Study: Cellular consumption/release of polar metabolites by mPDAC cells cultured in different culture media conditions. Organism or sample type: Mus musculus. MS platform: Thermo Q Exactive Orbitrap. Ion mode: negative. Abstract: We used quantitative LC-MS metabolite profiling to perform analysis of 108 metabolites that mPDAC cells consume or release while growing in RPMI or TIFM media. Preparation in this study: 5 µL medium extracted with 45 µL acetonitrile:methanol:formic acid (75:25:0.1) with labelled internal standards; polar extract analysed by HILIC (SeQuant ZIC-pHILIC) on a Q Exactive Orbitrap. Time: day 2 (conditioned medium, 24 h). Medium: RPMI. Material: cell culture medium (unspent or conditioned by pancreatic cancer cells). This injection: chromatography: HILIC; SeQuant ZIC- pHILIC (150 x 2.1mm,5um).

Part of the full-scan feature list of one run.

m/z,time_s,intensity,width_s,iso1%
100.986,15,4.7e5,38,-
96.970,18,6.2e5,15,-
94.981,21,4.1e6,7,-
96.970,23,5.8e5,7,-
94.981,25,4.0e6,10,-
96.970,29,5.9e5,5,-
94.981,44,4.1e6,13,-
96.970,55,5.5e5,12,-
96.970,61,5.3e5,7,-
94.981,64,4.2e6,19,-
116.929,72,7.4e5,11,-
100.986,75,4.7e5,30,-
96.970,77,5.6e5,11,-
96.970,82,5.8e5,7,-
116.929,86,7.5e5,13,-
96.970,89,5.3e5,11,-
84.010,92,6.7e5,115,-
116.929,103,9.1e5,13,-
94.981,108,4.4e6,32,-
535.286,110,4.9e5,9,30
779.655,110,4.4e5,20,-
473.286,111,1.2e6,12,41
489.281,111,9.4e5,12,35
886.714,111,9.2e5,20,-
798.641,111,5.7e5,24,-
858.691,111,4.9e5,15,-
876.673,111,4.7e5,20,-
655.428,111,4.6e5,9,52
776.635,111,2.9e5,19,-
856.676,111,2.9e5,21,-
697.299,112,1.7e6,10,35
884.698,112,1.2e6,21,25
777.639,112,9.5e5,21,21
753.648,112,5.2e5,21,-
860.707,112,4.3e5,16,-
783.686,112,3.6e5,19,-
741.613,112,3.4e5,12,41
393.281,113,2.5e6,21,-
888.729,113,4.8e5,19,-
714.586,113,4.8e5,9,-
357.304,115,7.8e6,16,23
339.203,115,1.5e6,16,-
882.683,115,7.4e5,17,57
311.298,115,7.1e5,15,35
421.230,115,3.4e5,13,-
309.176,115,3.1e5,13,-
715.617,115,2.7e5,12,-
283.266,116,8.7e7,17,18
373.263,116,3.4e6,19,-
695.572,116,2.7e6,15,39
685.551,116,9.1e5,17,-
375.315,116,8.6e5,17,31
231.168,116,5.0e5,15,-
420.300,116,4.8e5,24,-
722.606,116,4.4e5,7,-
159.513,116,4.1e5,8,-
255.272,116,3.7e5,8,-
553.751,116,3.1e5,8,-
712.586,116,2.8e5,12,-
401.294,117,2.3e6,16,26
713.583,117,7.7e5,16,-
269.250,117,7.2e5,14,-
687.585,117,6.7e5,14,52
281.251,117,6.5e5,15,-
655.467,117,5.6e5,14,42
666.542,117,5.2e5,16,-
255.217,117,4.7e5,21,-
273.129,117,4.6e5,14,-
367.246,117,4.6e5,24,-
373.172,117,4.3e5,13,-
638.027,117,3.2e5,13,-
781.670,117,3.2e5,19,-
334.981,117,2.6e5,7,-
325.187,118,1.8e7,15,20
667.539,118,2.0e6,16,45
723.604,118,1.3e6,12,58
372.278,118,8.6e5,16,-
96.970,118,8.5e5,63,-
683.501,118,7.3e5,14,48
694.575,118,6.4e5,15,-
700.445,118,5.8e5,15,-
384.315,118,4.6e5,16,38
371.283,118,3.7e5,8,-
353.218,118,3.4e5,14,-
669.482,118,3.1e5,12,-
686.428,118,2.9e5,15,-
301.241,118,2.8e5,6,-
271.288,118,2.8e5,17,-
255.235,119,1.7e8,20,18
265.150,119,1.3e7,13,12
329.272,119,1.2e7,19,21
311.171,119,7.2e6,14,19
374.248,119,5.4e6,15,23
297.155,119,4.2e6,13,17
436.249,119,1.7e6,15,22
293.182,119,1.2e6,16,-
374.265,119,9.2e5,15,-
387.188,119,8.9e5,13,29
395.278,119,8.2e5,20,29
283.139,119,7.1e5,12,-
